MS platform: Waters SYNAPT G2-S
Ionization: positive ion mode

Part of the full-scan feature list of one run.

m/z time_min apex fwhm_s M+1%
667.2937 3.34 7.1e3 26 -
369.1873 3.34 5.8e3 30 -
459.2172 3.34 4.7e3 35 -
451.1919 3.34 4.7e3 43 -
188.1069 3.34 3.6e3 26 -
689.2750 3.34 3.3e3 26 -
210.1106 3.34 3.2e3 38 -
131.0493 3.40 1.0e6 17 -
103.0544 3.40 6.1e5 17 -
411.1972 3.40 3.9e5 12 -
118.0651 3.40 1.2e5 17 -
177.1638 3.40 2.9e4 25 -
235.1667 3.40 1.9e4 12 -
372.2366 3.40 1.5e4 17 -
306.1310 3.40 8.5e3 17 -
331.1710 3.40 8.4e3 30 -
301.0700 3.40 8.3e3 12 -
321.1667 3.40 5.4e3 38 -
376.2199 3.40 4.8e3 21 -
519.1112 3.49 3.0e5 12 -
255.0649 3.49 1.0e5 16 15
271.0595 3.49 1.0e5 12 15
313.1615 3.49 3.6e4 16 -
287.1458 3.49 3.0e4 21 -
208.0948 3.49 1.3e4 21 -
331.0802 3.49 1.1e4 38 -
121.1012 3.49 7.4e3 29 -
341.1926 3.49 6.3e3 21 -
237.1479 3.49 4.0e3 50 -
241.1421 3.49 3.7e3 38 -
319.1259 3.55 1.3e5 12 -
297.1443 3.55 1.0e5 12 16
192.1021 3.55 2.2e4 26 -
330.1339 3.55 2.0e4 26 -
253.1412 3.55 1.1e4 42 -
207.0994 3.55 8.0e3 17 -
345.1508 3.55 6.5e3 50 -
321.1306 3.55 5.0e3 17 -
293.1356 3.61 1.5e4 16 15
130.0652 3.61 1.2e4 17 -
267.1563 3.61 1.0e4 24 -
311.1456 3.61 1.0e4 16 -
393.1873 3.61 7.5e3 21 26
195.1362 3.61 3.3e3 24 -
253.1426 3.61 3.3e3 50 -
191.1430 3.69 1.3e4 17 -
407.1663 3.69 1.2e4 17 -
231.1361 3.69 7.6e3 21 -
251.1618 3.69 7.4e3 14 -
135.0804 3.69 3.8e3 21 -
383.0163 3.69 3.8e3 17 -
109.0646 3.69 3.4e3 43 -
278.1357 3.75 1.2e5 17 13
413.2123 3.75 4.3e4 17 -
269.1352 3.75 2.2e4 17 -
238.1436 3.75 1.6e4 17 -
163.1114 3.75 1.4e4 17 -
295.1872 3.75 1.4e4 38 -
306.1308 3.75 1.1e4 17 -
193.0856 3.75 7.3e3 14 -
413.1406 3.75 6.7e3 21 -
237.1094 3.75 4.9e3 50 -
455.1864 3.75 4.4e3 24 -
800.1715 3.75 4.1e3 22 -
288.1211 3.75 3.2e3 64 -
290.1362 3.75 3.1e3 34 -
280.1511 3.83 1.5e4 13 -
240.1590 3.83 7.3e3 26 -
256.1537 3.83 6.1e3 29 -
411.1608 3.89 3.1e4 17 -
209.1166 3.89 1.5e4 17 -
269.1719 3.89 1.4e4 21 -
357.1868 3.89 1.1e4 24 -
179.1063 3.89 4.8e3 17 -
247.1315 3.89 4.5e3 17 -
181.0857 3.89 4.0e3 38 -
254.1380 3.89 3.4e3 22 -
829.1793 3.89 3.4e3 42 -
275.1248 3.98 2.2e4 29 -
238.1045 3.98 1.0e4 16 -
395.2025 3.98 6.9e3 17 -
207.1376 3.98 3.3e3 43 -
175.1480 4.04 2.7e4 12 -
385.1817 4.04 1.7e4 17 21
121.0648 4.04 1.3e4 21 -
167.0698 4.04 1.2e4 17 -
233.1512 4.04 8.3e3 16 -
119.0854 4.04 6.0e3 21 -
383.1665 4.04 5.5e3 21 -
311.1436 4.04 5.1e3 17 -
409.1817 4.10 1.1e5 12 18
303.1306 4.10 8.0e4 21 -
133.1011 4.10 1.3e4 26 -
301.0704 4.10 5.3e3 16 -
149.0595 4.10 4.1e3 24 -
193.1584 4.10 3.9e3 29 -
293.1352 4.18 8.5e4 17 -
235.1326 4.18 1.2e4 26 -
323.0567 4.18 9.0e3 17 -
308.1461 4.18 8.6e3 13 -
207.0648 4.18 8.5e3 24 -
291.1201 4.18 7.5e3 17 -
223.1298 4.18 6.1e3 17 -
217.1216 4.18 5.7e3 17 -
273.1102 4.18 5.3e3 33 -
301.1614 4.18 4.8e3 21 -
292.1510 4.24 4.2e5 13 -
252.1588 4.24 2.0e5 13 -
177.1270 4.24 6.1e4 13 -
372.2365 4.24 2.5e4 12 -
135.1165 4.24 2.2e4 13 -
149.1323 4.24 1.9e4 13 -
195.1373 4.24 1.3e4 38 -
247.1313 4.24 8.9e3 17 -
361.0039 4.24 6.5e3 29 -
219.1367 4.24 6.2e3 17 -
263.1264 4.24 6.2e3 17 -
159.1166 4.24 5.9e3 22 -
151.1116 4.24 4.6e3 22 -
234.1493 4.24 4.2e3 21 -
367.0208 4.32 2.1e4 22 17
195.0991 4.32 1.2e4 29 -
267.1195 4.32 1.1e4 29 -
323.1819 4.32 9.7e3 17 -
297.1661 4.32 9.2e3 17 -
459.2176 4.32 6.2e3 21 -
257.0796 4.32 5.8e3 29 -
137.0960 4.32 4.6e3 17 -
165.0908 4.32 4.4e3 17 -
265.1043 4.32 4.2e3 22 -
449.1759 4.32 4.0e3 26 -
249.1460 4.38 2.0e4 17 -
164.1070 4.38 1.3e4 21 -
261.1112 4.38 1.2e4 29 -
243.1010 4.38 1.1e4 21 -
271.0592 4.38 9.2e3 38 18
351.0155 4.38 6.7e3 29 19
799.1681 4.38 6.6e3 29 -
247.0928 4.38 3.6e3 21 -
397.1821 4.46 4.8e5 12 -
291.1561 4.46 2.2e4 16 -
265.1417 4.46 1.3e4 16 -
253.1411 4.46 9.9e3 16 -
419.1640 4.46 6.7e3 16 -
277.1408 4.46 5.8e3 16 -
251.1626 4.46 4.9e3 16 -
371.1669 4.52 7.2e3 29 -
591.1250 4.58 6.4e3 16 -
411.1973 4.58 5.3e3 21 -
379.1677 4.58 5.1e3 17 -
457.2026 4.58 3.6e3 25 -
223.0938 4.66 1.3e4 29 -
249.1468 4.66 8.5e3 17 -
290.1367 4.66 8.2e3 29 -
165.0905 4.66 5.4e3 29 -
151.1115 4.66 3.1e3 21 -
374.2525 4.72 3.2e4 12 -
264.1201 4.72 1.1e4 25 -
233.0785 4.72 5.2e3 21 -
308.1458 4.81 1.1e4 33 -
415.1919 4.81 7.4e3 21 -
268.1537 4.81 4.5e3 29 -
280.1512 4.81 3.8e3 34 -
130.0650 4.81 3.4e3 33 -
407.1656 4.87 2.0e4 24 21
299.0907 4.87 4.4e3 21 -
191.1427 4.87 4.0e3 34 -
113.9636 4.87 3.9e3 138 -
245.0756 4.95 5.2e3 25 -
239.0585 4.95 5.1e3 25 -
281.1714 4.95 3.7e3 16 -
251.1608 5.01 1.2e4 17 16
271.0954 5.01 1.2e4 34 -
295.1870 5.01 7.4e3 46 -
234.1482 5.07 7.4e4 12 -
412.1400 5.07 1.9e4 12 -
364.1372 5.07 1.1e4 12 -
216.1379 5.15 7.8e4 13 -
259.0957 5.15 6.8e4 25 -
149.0596 5.15 2.3e4 20 -
173.0820 5.15 6.9e3 12 -
409.1808 5.15 6.6e3 17 -
121.0649 5.15 5.6e3 17 -
266.1361 5.21 4.2e3 20 -
237.1461 5.29 1.5e4 13 -
209.1169 5.29 3.5e3 17 -
705.3776 5.55 1.9e5 16 -
727.3612 5.55 1.3e4 30 -
225.1093 5.63 4.3e4 25 -
374.2518 5.63 2.0e4 21 -
833.1793 5.84 6.0e3 30 -
819.3908 5.84 5.1e3 44 -
846.7850 5.84 4.8e3 34 -
808.6519 5.93 5.5e3 34 -
845.3374 5.93 3.7e3 39 -
849.2226 5.93 3.5e3 21 -
820.3592 5.93 3.4e3 43 -
844.4135 6.05 5.2e3 21 -
121.1006 6.05 3.9e3 21 -
849.8725 6.20 4.4e3 18 -
814.3561 6.20 3.8e3 21 -
840.4136 6.28 3.3e3 30 -
439.1912 6.43 6.8e4 13 -
237.1477 6.43 2.3e4 16 -
323.1815 6.43 5.0e3 13 -
294.1677 6.43 4.2e3 35 -
135.1166 6.49 4.3e3 42 -
395.2382 6.49 3.8e3 37 -
261.1470 6.49 3.2e3 21 -
437.2122 6.55 6.2e3 30 -
365.1921 6.55 6.2e3 25 -
337.1607 6.55 5.7e3 12 -
267.1575 6.55 4.8e3 25 -
251.1246 6.55 4.8e3 21 -
367.2071 6.55 4.2e3 26 -
451.1910 6.55 4.2e3 16 -
397.2175 6.64 2.7e4 17 -
263.1616 6.64 1.5e4 17 -
423.1965 6.64 7.6e3 26 -
293.1348 6.64 6.5e3 21 -
251.1614 6.64 5.2e3 37 -
159.1165 6.64 3.6e3 42 -
191.1421 6.64 3.4e3 42 -
173.1321 6.64 3.2e3 21 -
391.2066 6.64 3.1e3 42 -
351.2126 6.70 3.9e4 17 19
232.1329 6.70 1.3e4 25 -
221.1515 6.70 9.9e3 17 -
275.1990 6.70 8.5e3 21 -
293.2092 6.70 3.4e3 30 -
427.2275 6.70 3.3e3 30 -
237.1477 6.78 2.2e4 14 -
259.1304 6.78 7.7e3 17 -
213.1453 6.84 7.5e3 12 -
347.1827 6.84 4.5e3 38 -
247.1308 6.84 4.3e3 33 -
131.0856 6.84 3.3e3 37 -
161.1322 6.84 3.1e3 39 -
353.2282 6.93 1.8e5 17 -
261.1088 6.93 2.0e4 16 -
277.2148 6.93 1.2e4 21 -
295.2258 6.93 6.9e3 21 -
813.4587 6.99 1.9e4 21 -
207.1355 6.99 4.5e3 26 -
439.3544 7.05 2.1e4 16 -
375.2120 7.05 7.6e3 25 -
249.1457 7.13 1.2e4 30 -
349.1972 7.13 5.6e3 56 -
275.1256 7.13 4.2e3 21 -
151.1117 7.19 7.2e4 17 -
219.1355 7.19 5.5e4 17 -
250.1771 7.19 3.3e4 14 -
233.1516 7.19 5.1e3 17 -
352.2450 7.19 3.7e3 55 -
236.1650 7.19 3.4e3 51 -
218.1537 7.28 1.0e5 17 -
174.0911 7.28 8.3e3 29 -
423.3601 7.34 2.2e4 12 -
253.1429 7.34 1.2e4 26 -
401.2280 7.34 5.5e3 16 -
277.1403 7.34 4.3e3 21 -
221.1505 7.48 5.1e4 12 -
439.3545 7.48 1.1e4 21 37
334.2339 7.48 5.9e3 21 -
817.3937 7.48 4.5e3 21 -
275.1610 7.48 3.8e3 21 -
234.1487 7.54 1.5e4 21 -
329.1715 7.62 6.6e3 17 -
357.1656 7.62 5.8e3 21 -
335.2178 7.68 1.2e4 29 -
350.2528 7.68 6.5e3 24 37
333.2024 7.68 6.2e3 29 25
346.1671 7.77 5.7e4 17 -
368.1489 7.77 2.2e4 17 -
179.1426 7.77 1.5e4 17 -
390.1302 7.77 1.1e4 17 -
267.1582 7.77 5.2e3 22 -
336.2496 7.83 4.7e3 21 -
357.2030 7.83 4.6e3 21 -
337.2333 7.97 8.1e3 17 -
285.2027 8.03 4.5e3 16 -
307.1873 8.03 3.2e3 37 -
277.2154 8.17 1.1e4 17 -
359.2389 8.25 1.2e4 13 20
139.9879 8.25 6.2e3 113 -
516.3029 8.25 5.7e3 29 -
337.2722 8.31 9.0e3 12 -
263.2358 8.39 3.9e3 25 -
520.3369 8.45 3.8e5 17 24
318.2390 8.45 1.6e4 12 -
279.2307 8.45 6.3e3 24 -
263.1977 8.45 3.2e3 17 -
277.2152 8.51 1.3e4 17 -
301.2151 8.51 7.3e3 16 -
341.2075 8.51 5.8e3 21 -
100.9569 8.51 3.6e3 128 -
365.1343 8.59 5.8e4 17 20
317.2074 8.59 2.1e4 17 21
496.3372 8.65 7.3e5 17 -
335.1243 8.65 2.2e5 12 -
351.0978 8.65 4.4e4 12 -
269.2077 8.65 1.4e4 29 -
104.1068 8.65 8.3e3 24 -
331.1889 8.65 7.3e3 17 -
313.2337 8.65 6.8e3 21 -
184.0730 8.65 6.3e3 17 -
149.0234 8.65 5.6e3 12 -
218.1539 8.65 3.7e3 25 -
313.2725 8.65 3.6e3 17 -
349.1976 8.65 3.1e3 12 -
801.3626 8.73 5.7e3 41 45
327.2303 8.73 3.7e3 22 -
279.2311 8.79 2.4e4 17 -
319.2234 8.79 1.7e4 17 -
368.4236 8.93 1.6e4 12 -
283.2237 8.93 9.0e3 17 -
345.2044 8.93 7.1e3 20 -
550.4288 8.93 6.5e3 25 -
467.2023 8.93 5.9e3 29 26
228.2320 8.93 5.7e3 20 -
313.2132 8.93 5.2e3 29 -
483.1758 8.93 3.8e3 29 30
407.1790 8.93 3.5e3 12 -
385.1972 8.93 3.3e3 24 -
331.2234 8.99 1.4e4 16 -
350.2653 8.99 1.2e4 12 -
282.2785 8.99 4.5e3 20 -
439.3554 8.99 3.1e3 34 36
321.2388 8.99 3.1e3 21 25
363.1527 9.07 4.4e3 41 -
817.3945 9.13 1.3e4 41 50
833.3707 9.13 5.7e3 33 46
363.2496 9.13 3.4e3 22 -
297.2393 9.21 4.3e4 12 16
341.2652 9.21 1.4e4 12 19
385.2912 9.21 5.8e3 22 -
429.3173 9.21 4.7e3 13 -
311.2546 9.41 6.7e4 17 17
355.2805 9.41 1.0e4 17 22
256.2631 9.41 6.3e3 20 -
327.2282 9.41 3.8e3 17 -
282.2783 9.47 3.2e4 16 -
337.2339 9.47 1.1e4 16 -
376.3170 9.47 4.9e3 12 -
399.3072 9.47 4.7e3 16 -
443.3322 9.47 4.5e3 12 -
424.2803 9.55 3.6e4 13 -
365.1040 9.55 1.0e4 49 16
250.1775 9.61 6.9e4 13 -
266.1723 9.61 4.2e4 13 -
362.3019 9.61 3.5e4 13 20
325.2706 9.61 2.6e4 12 19
237.1487 9.61 2.6e4 20 -
163.1484 9.61 8.2e3 17 -
378.2753 9.61 5.4e3 17 -
144.1018 9.61 3.8e3 86 -
474.3114 9.70 1.4e4 32 -
369.2958 9.70 1.3e4 17 -
170.0963 9.70 6.7e3 247 -
593.3437 9.83 3.5e3 24 -
339.2865 9.89 5.0e3 12 -
548.3388 9.95 1.8e4 32 -
562.3648 9.95 7.3e3 32 -
705.5052 10.03 6.1e3 13 -
801.4916 10.03 5.3e3 13 -
173.0782 10.09 3.7e3 256 -
393.2953 10.17 6.3e3 17 -
413.2641 10.17 6.3e3 20 28
429.2376 10.17 4.1e3 20 19
672.4201 10.31 3.3e4 20 -
650.4062 10.31 2.4e4 12 -
658.3936 10.31 1.5e4 15 -
716.4453 10.31 7.0e3 15 -
708.4580 10.31 4.8e3 24 -
636.3796 10.31 4.7e3 15 42
724.4324 10.31 4.5e3 24 -
592.3543 10.37 2.0e4 20 -
540.3416 10.37 1.8e4 17 -
606.3810 10.37 1.5e4 25 -
532.3543 10.37 1.4e4 17 -
560.3785 10.37 1.4e4 29 -
595.9167 10.37 1.3e4 33 -
598.3932 10.37 9.1e3 20 -
628.3937 10.37 7.6e3 25 -
620.4051 10.37 4.2e3 20 -
549.3260 10.37 3.2e3 25 -
457.2694 10.43 6.5e3 15 -
441.2950 10.43 6.4e3 15 -
661.4606 10.51 8.6e3 13 44
706.4900 10.51 4.5e3 15 -
749.5152 10.51 3.8e3 17 -
733.5400 10.51 3.6e3 13 -
217.1043 10.57 5.3e3 261 -
792.5861 11.37 1.8e4 20 54
831.5449 11.37 6.1e3 20 -
557.0910 11.45 2.1e4 13 49
610.1805 12.20 1.1e4 20 63
631.1101 12.20 6.5e3 20 -
655.4668 12.25 5.7e3 16 30
701.4054 12.39 2.6e4 13 -
